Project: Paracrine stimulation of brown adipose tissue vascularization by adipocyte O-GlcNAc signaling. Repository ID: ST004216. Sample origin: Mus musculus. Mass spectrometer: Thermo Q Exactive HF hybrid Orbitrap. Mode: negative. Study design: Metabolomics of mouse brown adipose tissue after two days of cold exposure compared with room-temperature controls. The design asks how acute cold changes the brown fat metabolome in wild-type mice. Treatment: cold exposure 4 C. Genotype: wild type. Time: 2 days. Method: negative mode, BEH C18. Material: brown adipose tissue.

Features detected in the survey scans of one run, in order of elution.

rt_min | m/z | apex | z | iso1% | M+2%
10.83 | 394.2574 | 1.2e5 | 1 | 21 | -
10.83 | 445.2545 | 8.4e4 | 1 | 21 | -
10.83 | 598.5164 | 7.9e4 | - | - | -
10.83 | 748.5329 | 6.4e4 | 1 | 44 | -
10.83 | 355.2853 | 4.8e4 | 1 | 19 | -
10.83 | 513.2414 | 3.9e4 | - | - | -
10.83 | 367.2382 | 2.6e4 | - | - | -
10.83 | 581.2295 | 2.1e4 | - | - | -
10.84 | 491.3589 | 2.3e5 | 1 | 28 | -
10.84 | 77.3213 | 3.6e4 | - | - | -
10.84 | 596.3934 | 2.7e4 | 1 | 26 | -
10.84 | 409.2048 | 2.4e4 | - | - | -
10.84 | 254.9885 | 2.4e4 | - | - | -
10.84 | 641.5501 | 2.2e4 | - | - | -
10.84 | 854.4994 | 1.7e4 | 1 | 44 | -
10.84 | 463.2884 | 1.5e4 | - | - | -
10.84 | 151.0402 | 1.5e4 | - | - | -
10.86 | 760.4958 | 1.6e4 | 1 | 51 | -
10.86 | 816.5195 | 1.4e4 | - | - | -
10.87 | 311.2950 | 1.3e4 | - | - | -
10.88 | 786.5111 | 7.8e4 | 1 | 51 | 13
10.89 | 915.6013 | 1.9e4 | 1 | 56 | -
10.90 | 775.6005 | 1.7e4 | 1 | 58 | -
10.91 | 771.5212 | 1.6e4 | - | - | -
10.91 | 427.3216 | 1.4e4 | - | - | -
10.92 | 923.5082 | 2.9e5 | 1 | 51 | 14
10.92 | 945.4921 | 8.4e4 | 1 | 52 | 17
10.92 | 461.2488 | 6.0e4 | 2 | 49 | -
10.92 | 790.5422 | 1.4e4 | - | - | -
10.93 | 1013.4778 | 2.3e4 | 1 | 54 | -
10.94 | 385.2033 | 1.3e4 | - | - | -
10.95 | 297.2797 | 1.6e4 | - | - | -
10.96 | 651.4772 | 1.6e4 | 1 | 44 | -
10.97 | 465.3041 | 2.3e5 | - | - | -
10.98 | 778.5638 | 1.2e5 | 1 | 42 | 13
10.98 | 381.2596 | 3.6e4 | 1 | 15 | 34
10.98 | 883.5379 | 2.8e4 | 1 | 55 | -
10.99 | 305.0817 | 3.0e4 | - | - | -
11.00 | 846.5521 | 2.9e4 | 1 | 41 | -
11.01 | 492.3460 | 2.3e4 | - | - | -
11.02 | 335.2954 | 4.0e4 | 1 | 19 | -
11.02 | 393.3372 | 1.5e4 | - | - | -
11.03 | 824.5473 | 2.1e4 | 1 | 48 | -
11.04 | 745.5042 | 2.5e4 | - | - | -
11.05 | 736.4941 | 2.1e4 | 1 | 52 | -
11.10 | 365.1403 | 1.7e4 | - | - | -
11.11 | 850.5646 | 4.2e4 | 1 | 55 | -
11.11 | 762.5117 | 3.1e4 | 1 | 62 | -
11.12 | 465.3041 | 2.5e5 | 1 | 28 | 4
11.12 | 533.2909 | 3.3e4 | 1 | 36 | -
11.13 | 92.9280 | 2.5e4 | - | - | -
11.13 | 788.5845 | 2.3e4 | 1 | 55 | -
11.14 | 170.9443 | 2.3e4 | - | - | -
11.15 | 926.5264 | 1.9e4 | 1 | 37 | -
11.16 | 119.9470 | 4.3e4 | - | - | -
11.16 | 452.9224 | 2.8e4 | - | - | -
11.16 | 492.3458 | 2.3e4 | - | - | -
11.16 | 492.9148 | 2.1e4 | - | - | -
11.16 | 724.5316 | 1.6e4 | 1 | 67 | -
11.17 | 197.9632 | 1.7e4 | - | - | -
11.17 | 121.9441 | 1.6e4 | - | - | -
11.17 | 232.9865 | 1.6e4 | - | - | -
11.17 | 192.9706 | 1.5e4 | - | - | -
11.18 | 356.9403 | 9.0e4 | - | - | -
11.18 | 424.9277 | 4.4e4 | - | - | -
11.18 | 306.9189 | 4.1e4 | - | - | -
11.18 | 346.9115 | 2.7e4 | - | - | -
11.18 | 94.9251 | 1.7e4 | - | - | -
11.18 | 374.9064 | 1.5e4 | - | - | -
11.18 | 461.1589 | 1.4e4 | - | - | -
11.18 | 250.9290 | 1.4e4 | - | - | -
11.18 | 322.9042 | 1.3e4 | - | - | -
11.19 | 384.9352 | 5.1e4 | - | - | -
11.19 | 396.9328 | 3.0e4 | - | - | -
11.19 | 464.9200 | 1.6e4 | - | - | -
11.19 | 447.1433 | 1.5e4 | - | - | -
11.20 | 288.9527 | 1.4e5 | 1 | 5 | -
11.20 | 459.3265 | 1.1e5 | 1 | 35 | 7
11.20 | 278.9239 | 3.4e4 | - | - | -
11.20 | 368.9378 | 1.4e4 | - | - | -
11.21 | 129.9758 | 1.5e5 | - | - | -
11.21 | 146.9661 | 1.2e5 | - | - | -
11.21 | 238.9315 | 4.8e4 | - | - | -
11.21 | 800.5477 | 3.0e4 | 1 | 49 | -
11.21 | 210.9367 | 2.2e4 | - | - | -
11.21 | 226.9659 | 1.8e4 | - | - | -
11.21 | 520.9095 | 1.4e4 | - | - | -
11.22 | 308.9160 | 1.3e4 | - | - | -
11.23 | 220.9654 | 1.2e5 | - | - | -
11.23 | 328.9454 | 5.2e4 | - | - | -
11.23 | 260.9578 | 4.7e4 | - | - | -
11.23 | 857.6795 | 2.6e4 | - | - | -
11.24 | 414.8989 | 1.7e4 | - | - | -
11.25 | 421.3089 | 1.3e4 | - | - | -
11.26 | 874.5641 | 1.6e4 | 1 | 55 | -
11.27 | 232.0436 | 3.4e5 | - | - | -
11.27 | 637.5902 | 4.3e4 | 1 | 41 | -
11.27 | 858.6831 | 1.8e4 | - | - | -
11.27 | 726.5469 | 1.7e4 | - | - | -
11.29 | 129.0194 | 2.0e4 | - | - | -
11.30 | 826.5630 | 2.2e5 | 1 | 51 | 14
11.30 | 894.5513 | 5.6e4 | 1 | 49 | 17
11.30 | 962.5394 | 2.6e4 | 1 | 61 | -
11.32 | 739.5132 | 2.3e4 | - | - | -
11.32 | 527.2892 | 2.2e4 | - | - | -
11.32 | 712.4946 | 1.9e4 | 1 | 39 | -
11.32 | 553.4937 | 1.6e4 | - | - | -
11.32 | 115.0208 | 1.4e4 | - | - | -
11.33 | 165.9791 | 3.1e5 | 1 | 8 | 9
11.33 | 925.5238 | 4.6e4 | 1 | 54 | 19
11.33 | 947.5074 | 1.7e4 | 1 | 50 | -
11.33 | 378.2766 | 1.4e4 | - | - | -
11.34 | 232.0436 | 3.4e5 | - | - | -
11.34 | 762.5118 | 2.7e4 | 1 | 47 | -
11.35 | 738.5099 | 4.6e4 | - | - | -
11.35 | 234.0394 | 1.6e4 | - | - | -
11.36 | 142.9963 | 1.3e4 | - | - | -
11.39 | 844.6118 | 1.4e4 | - | - | -
11.41 | 786.5114 | 2.0e4 | 1 | 57 | -
11.41 | 129.0193 | 1.7e4 | - | - | -
11.42 | 337.3111 | 3.0e4 | 1 | 22 | -
11.43 | 774.5483 | 1.9e4 | - | - | -
11.43 | 143.0350 | 1.8e4 | - | - | -
11.43 | 1008.5412 | 1.6e4 | - | - | -
11.44 | 479.3223 | 1.7e4 | - | - | -
11.44 | 872.5674 | 1.1e5 | 1 | 47 | -
11.44 | 788.5479 | 1.4e4 | - | - | -
11.45 | 747.5676 | 4.2e4 | 1 | 45 | -
11.45 | 794.5512 | 1.5e4 | 1 | 65 | 51
11.46 | 505.3318 | 2.0e5 | 1 | 36 | 6
11.46 | 940.5557 | 5.0e4 | 1 | 53 | -
11.46 | 129.0193 | 1.8e4 | - | - | -
11.48 | 736.5207 | 1.5e4 | 1 | 55 | -
11.49 | 311.2953 | 3.3e4 | 1 | 29 | -
11.49 | 716.5259 | 2.6e4 | 1 | 46 | -
11.54 | 129.0194 | 1.9e4 | - | - | -
11.56 | 850.5648 | 1.6e4 | 1 | 53 | -
11.58 | 599.5290 | 5.5e4 | 1 | 47 | -
11.59 | 878.5955 | 1.6e5 | 1 | 59 | 18
11.59 | 626.5493 | 4.9e4 | - | - | -
11.60 | 609.5593 | 2.5e5 | 1 | 38 | -
11.60 | 337.3111 | 6.0e4 | 1 | 28 | -
11.60 | 946.5838 | 3.5e4 | 1 | 63 | -
11.60 | 150.0020 | 1.7e4 | - | - | -
11.62 | 627.5522 | 2.0e4 | - | - | -
11.63 | 994.5051 | 1.4e4 | 1 | 72 | -
11.64 | 859.5342 | 6.3e4 | - | - | -
11.64 | 611.5658 | 2.4e4 | - | - | -
11.64 | 601.5252 | 1.5e4 | - | - | -
11.65 | 87.8400 | 1.9e4 | - | - | -
11.65 | 848.5024 | 1.7e4 | 1 | 49 | -
11.67 | 926.5165 | 5.2e4 | 1 | 56 | -
11.68 | 858.5308 | 1.2e5 | - | - | -
11.69 | 860.5372 | 1.9e4 | - | - | -
11.69 | 574.4514 | 1.7e4 | - | - | -
11.72 | 383.3530 | 1.5e4 | - | - | -
11.72 | 115.9966 | 1.3e4 | - | - | -
11.74 | 459.3265 | 1.6e5 | 1 | 36 | 5
11.74 | 495.3031 | 1.8e4 | - | - | -
11.74 | 143.0350 | 1.7e4 | - | - | -
11.75 | 129.0194 | 1.9e4 | - | - | -
11.77 | 174.0020 | 5.4e4 | - | - | -
11.78 | 165.9791 | 2.4e5 | - | - | -
11.78 | 143.0350 | 1.8e4 | - | - | -
11.80 | 232.0436 | 3.5e5 | - | - | -
11.81 | 152.9783 | 2.4e4 | - | - | -
11.81 | 894.5512 | 2.2e4 | 1 | 45 | -
11.81 | 318.9165 | 1.8e4 | - | - | -
11.82 | 826.5629 | 8.3e4 | 1 | 48 | 14
11.82 | 300.9503 | 1.5e4 | - | - | -
11.84 | 777.5515 | 2.6e4 | - | - | -
11.87 | 776.5480 | 5.6e4 | - | - | -
11.92 | 99.0064 | 3.5e4 | - | - | -
11.92 | 143.0350 | 1.7e4 | - | - | -
11.94 | 898.5826 | 2.1e4 | - | - | -
11.95 | 233.0469 | 4.7e4 | - | - | -
11.95 | 720.4999 | 2.1e4 | 1 | 48 | -
11.95 | 918.5507 | 1.9e4 | 1 | 56 | -
11.96 | 830.5942 | 9.1e4 | 1 | 51 | -
11.96 | 817.5050 | 1.3e4 | 1 | 61 | -
11.97 | 850.5648 | 8.9e4 | 1 | 53 | 17
11.97 | 747.5200 | 3.3e4 | - | - | -
11.97 | 831.5013 | 2.9e4 | 1 | 32 | -
11.97 | 742.5411 | 2.7e4 | - | - | -
11.97 | 738.5100 | 1.7e4 | - | - | -
11.97 | 762.5117 | 3.4e5 | 1 | 46 | 12
11.97 | 898.4863 | 2.8e4 | 1 | 43 | -
11.99 | 830.4979 | 5.9e4 | - | - | -
12.03 | 582.5107 | 2.5e4 | 1 | 49 | -
12.05 | 446.3765 | 1.8e4 | - | - | -
12.07 | 84.9907 | 2.5e4 | - | - | -
12.08 | 854.5960 | 2.9e5 | 1 | 51 | -
12.08 | 922.5820 | 6.6e4 | 1 | 49 | -
12.09 | 824.5005 | 1.5e4 | 1 | 42 | -
12.11 | 834.5294 | 1.0e5 | 1 | 51 | 13
12.12 | 902.5173 | 3.9e4 | - | - | -
12.12 | 990.5702 | 2.3e4 | - | - | -
12.12 | 129.0194 | 1.9e4 | - | - | -
12.15 | 903.5209 | 2.0e4 | - | - | -
12.17 | 885.5535 | 2.5e5 | 1 | 56 | 17
12.19 | 769.5062 | 9.9e4 | 1 | 49 | 13
12.19 | 953.5418 | 1.9e4 | 1 | 63 | -
12.19 | 129.0194 | 1.8e4 | - | - | -
12.21 | 449.3122 | 1.7e5 | 1 | 21 | 7
12.22 | 143.0350 | 1.9e4 | - | - | -
12.23 | 165.0194 | 3.5e5 | - | - | -
12.27 | 826.5630 | 1.3e5 | 1 | 50 | -
12.27 | 894.5514 | 2.9e4 | 1 | 44 | -
12.29 | 446.3763 | 2.5e4 | 1 | 32 | -
12.30 | 738.5100 | 1.1e5 | 1 | 46 | 13
12.30 | 143.0350 | 1.7e4 | - | - | -
12.31 | 806.4985 | 2.0e4 | - | - | -
12.31 | 924.5013 | 1.8e4 | 1 | 49 | -
12.31 | 828.5695 | 1.7e4 | - | - | -
12.32 | 856.5154 | 4.3e4 | 1 | 56 | -
12.32 | 129.0194 | 1.8e4 | - | - | -
12.34 | 788.5270 | 2.7e5 | 1 | 50 | -
12.34 | 834.6165 | 1.5e4 | - | - | -
12.36 | 143.0350 | 1.7e4 | - | - | -
12.38 | 159.1028 | 1.7e4 | - | - | -
12.40 | 1034.5565 | 1.6e4 | 1 | 61 | -
12.41 | 888.5539 | 2.2e4 | - | - | -
12.44 | 966.5708 | 9.2e4 | - | - | -
12.45 | 302.9845 | 1.3e4 | - | - | -
12.46 | 898.5826 | 2.8e5 | 1 | 52 | 15
12.46 | 92.2905 | 8.9e4 | - | - | -
12.46 | 967.5742 | 4.4e4 | 1 | 35 | -
12.46 | 820.5658 | 3.8e4 | 1 | 54 | 32
12.46 | 92.4019 | 3.2e4 | - | - | -
12.46 | 207.6504 | 2.3e4 | - | - | -
12.46 | 129.0194 | 1.9e4 | - | - | -
12.48 | 361.1630 | 2.1e4 | - | - | -
12.48 | 889.5577 | 1.3e4 | - | - | -
12.48 | 143.0350 | 1.6e4 | - | - | -
12.48 | 569.3372 | 1.6e4 | - | - | -
12.49 | 743.5447 | 1.4e5 | - | - | -
12.51 | 811.5330 | 1.7e4 | - | - | -
12.52 | 744.5470 | 3.1e4 | 1 | 20 | -
12.52 | 847.5865 | 1.5e4 | - | - | -
12.53 | 742.5414 | 3.1e5 | - | - | -
12.55 | 805.5714 | 1.7e4 | - | - | -
12.56 | 810.5297 | 3.6e4 | - | - | -
12.56 | 850.5651 | 1.8e4 | 1 | 55 | -
12.56 | 89.1758 | 1.6e4 | - | - | -
12.57 | 870.5517 | 1.0e5 | 1 | 44 | -
12.58 | 143.0348 | 1.6e4 | - | - | -
12.60 | 157.0119 | 1.0e5 | - | - | -
12.60 | 714.5104 | 9.4e4 | 1 | 46 | 11
12.60 | 938.5376 | 3.4e4 | 1 | 52 | 14
12.61 | 782.4989 | 1.4e4 | 1 | 53 | -
12.66 | 881.5224 | 2.7e4 | 1 | 52 | -
12.66 | 826.5632 | 1.6e4 | 1 | 61 | -
12.67 | 143.0350 | 1.7e4 | - | - | -
12.68 | 379.1560 | 2.6e4 | - | - | -
12.69 | 764.5275 | 1.6e5 | - | - | -
12.69 | 832.5136 | 3.4e4 | - | - | -
12.70 | 762.5117 | 5.5e4 | 1 | 45 | -
12.72 | 765.5308 | 7.8e4 | - | - | -
12.72 | 181.0718 | 6.4e4 | - | - | -
12.72 | 852.5806 | 2.7e4 | 1 | 52 | -
12.73 | 833.5168 | 1.7e4 | - | - | -
12.73 | 92.9280 | 1.4e4 | - | - | -
12.74 | 328.9454 | 2.8e4 | - | - | -
12.74 | 880.6115 | 1.6e4 | - | - | -
12.75 | 278.9239 | 1.9e4 | - | - | -
12.75 | 407.1873 | 1.8e4 | - | - | -
12.75 | 152.9783 | 1.7e4 | - | - | -
12.75 | 922.5824 | 1.6e4 | 1 | 65 | -
12.76 | 110.9758 | 1.4e5 | - | - | -
12.76 | 102.9568 | 9.6e4 | - | - | -
12.77 | 858.5298 | 3.3e4 | 1 | 48 | 17
12.77 | 104.9539 | 3.3e4 | - | - | -
12.78 | 857.5226 | 3.6e4 | - | - | -
12.78 | 260.9577 | 3.1e4 | - | - | -
12.78 | 792.5578 | 2.6e4 | - | - | -
12.78 | 143.0350 | 1.7e4 | - | - | -
12.79 | 220.9654 | 8.2e4 | - | - | -
12.80 | 527.4462 | 2.8e4 | 1 | 41 | -
12.80 | 834.5298 | 2.3e4 | 1 | 52 | -
12.80 | 346.9115 | 1.4e4 | - | - | -
12.81 | 828.5788 | 4.4e4 | 1 | 59 | -
12.82 | 201.0381 | 1.5e4 | - | - | -
12.83 | 248.9603 | 2.3e5 | - | - | -
12.83 | 100.9336 | 1.9e5 | - | - | -
12.83 | 316.9478 | 1.3e5 | - | - | -
12.83 | 174.0020 | 1.2e5 | - | - | -
12.83 | 180.9731 | 1.1e5 | - | - | -
12.83 | 288.9527 | 9.1e4 | - | - | -
12.83 | 356.9403 | 5.4e4 | - | - | -
12.83 | 384.9352 | 4.2e4 | - | - | -
12.83 | 424.9277 | 3.4e4 | - | - | -
12.83 | 885.5538 | 3.2e4 | 1 | 54 | -
12.83 | 238.9315 | 2.8e4 | - | - | -
12.83 | 306.9190 | 2.4e4 | - | - | -
12.83 | 452.9225 | 2.2e4 | - | - | -
12.83 | 396.9328 | 2.0e4 | - | - | -
12.83 | 144.9235 | 1.8e4 | - | - | -
12.83 | 226.9659 | 1.4e4 | - | - | -
12.83 | 492.9148 | 1.4e4 | - | - | -
12.84 | 115.9207 | 1.5e5 | - | - | -
12.84 | 771.5217 | 1.5e5 | 1 | 51 | 12
12.84 | 130.9443 | 6.4e4 | - | - | -
12.84 | 265.1476 | 4.7e4 | 1 | 12 | -
12.84 | 197.9632 | 2.3e4 | - | - | -
12.84 | 254.9885 | 2.2e4 | - | - | -
12.84 | 745.5048 | 1.8e4 | 1 | 37 | -
12.84 | 101.9337 | 1.7e4 | - | - | -
12.84 | 322.9760 | 1.6e4 | - | - | -
12.84 | 333.9379 | 1.6e4 | - | - | -
12.84 | 159.9864 | 1.5e4 | - | - | -
12.84 | 116.9209 | 1.5e4 | - | - | -
12.85 | 254.9167 | 1.6e5 | - | - | -
12.85 | 322.9042 | 8.1e4 | - | - | -
12.85 | 145.0507 | 7.5e4 | 1 | 5 | -
12.85 | 225.0615 | 4.4e4 | - | - | -
12.85 | 390.8916 | 3.5e4 | - | - | -
12.85 | 271.9067 | 2.8e4 | - | - | -
12.85 | 343.9947 | 2.8e4 | - | - | -
12.85 | 244.8879 | 1.9e4 | - | - | -
12.85 | 458.8791 | 1.7e4 | - | - | -
12.85 | 430.8841 | 1.4e4 | - | - | -
12.85 | 312.8754 | 1.3e4 | - | - | -
12.86 | 186.9295 | 1.2e5 | - | - | -
12.86 | 216.9093 | 5.7e4 | - | - | -
12.86 | 260.8730 | 4.7e4 | - | - | -
12.86 | 117.0194 | 4.7e4 | - | - | -
12.86 | 132.0303 | 3.9e4 | - | - | -
12.86 | 98.9559 | 3.3e4 | - | - | -
12.86 | 164.9476 | 3.0e4 | - | - | -
12.86 | 328.8606 | 3.0e4 | - | - | -
12.86 | 181.9377 | 3.0e4 | - | - | -
12.86 | 238.8912 | 2.8e4 | - | - | -
12.86 | 112.9373 | 2.3e4 | - | - | -
12.86 | 165.0234 | 1.9e4 | - | - | -
12.86 | 362.8966 | 1.5e4 | - | - | -
12.86 | 270.8905 | 1.5e4 | - | - | -
12.86 | 339.8945 | 1.4e4 | - | - | -
12.86 | 146.0460 | 1.3e4 | - | - | -
12.87 | 133.0143 | 7.5e4 | - | - | -
12.87 | 147.0300 | 3.6e4 | - | - | -
12.87 | 111.0088 | 3.0e4 | - | - | -
12.87 | 195.0510 | 2.9e4 | - | - | -
12.87 | 308.0985 | 2.6e4 | - | - | -
12.87 | 205.0353 | 1.9e4 | - | - | -
12.87 | 196.9761 | 1.9e4 | - | - | -
12.87 | 173.0092 | 1.3e4 | - | - | -
12.88 | 191.0198 | 2.0e5 | 1 | 8 | -
12.88 | 122.9695 | 1.9e4 | - | - | -
12.88 | 118.9421 | 1.7e4 | - | - | -
12.89 | 78.9590 | 2.4e4 | - | - | -
12.89 | 111.0082 | 1.4e4 | - | - | -
12.90 | 96.9696 | 7.9e4 | - | - | -
12.90 | 422.9120 | 1.5e4 | - | - | -
12.90 | 490.8991 | 1.3e4 | - | - | -
12.90 | 322.9136 | 2.7e4 | - | - | -
12.90 | 103.0037 | 2.1e4 | - | - | -
12.91 | 286.9370 | 2.9e4 | - | - | -
12.91 | 218.9498 | 2.9e4 | - | - | -
12.91 | 354.9246 | 2.7e4 | - | - | -
12.91 | 162.8936 | 1.4e4 | - | - | -
12.91 | 133.0507 | 1.4e4 | - | - | -
12.92 | 390.9011 | 1.6e4 | - | - | -
12.92 | 98.9719 | 1.5e4 | - | - | -
12.93 | 129.9758 | 2.4e5 | - | - | -
12.93 | 254.9262 | 3.6e4 | - | - | -
12.94 | 174.9561 | 8.6e4 | - | - | -
12.95 | 249.9967 | 2.9e4 | - | - | -
12.96 | 119.9470 | 6.2e4 | - | - | -
12.99 | 121.9441 | 2.2e4 | - | - | -
13.01 | 226.9659 | 1.4e4 | - | - | -
13.03 | 126.9051 | 5.0e4 | - | - | -
13.05 | 101.0244 | 7.0e4 | - | - | -
13.08 | 96.9696 | 7.3e4 | - | - | -
13.08 | 181.9473 | 1.5e4 | - | - | -
13.09 | 116.9286 | 4.6e4 | - | - | -
13.10 | 126.9051 | 1.2e5 | - | - | -
13.10 | 134.8948 | 2.3e4 | - | - | -
13.11 | 124.0404 | 5.4e4 | - | - | -
13.12 | 130.0874 | 8.1e4 | - | - | -
13.13 | 96.9696 | 7.3e4 | - | - | -
13.14 | 121.0296 | 3.3e5 | - | - | -
13.14 | 101.0244 | 8.7e4 | - | - | -
13.14 | 179.0561 | 1.4e4 | - | - | -
13.18 | 158.9787 | 6.7e4 | - | - | -
13.18 | 75.0087 | 1.3e5 | - | - | -
13.19 | 101.0244 | 8.5e4 | - | - | -
13.19 | 96.9696 | 7.0e4 | - | - | -
13.20 | 130.0874 | 7.8e4 | - | - | -
13.20 | 171.9107 | 1.3e4 | - | - | -
13.22 | 122.0248 | 9.5e4 | - | - | -
13.22 | 99.9258 | 2.8e4 | - | - | -
13.24 | 145.0507 | 1.6e4 | - | - | -
13.26 | 101.0244 | 8.2e4 | - | - | -
13.27 | 161.0457 | 8.4e4 | - | - | -
13.27 | 130.0874 | 8.1e4 | - | - | -
13.27 | 124.0404 | 5.9e4 | - | - | -
13.28 | 121.0296 | 2.4e5 | - | - | -
13.29 | 145.0507 | 1.5e4 | - | - | -
13.31 | 122.0248 | 8.5e4 | - | - | -
13.31 | 96.9696 | 6.1e4 | - | - | -
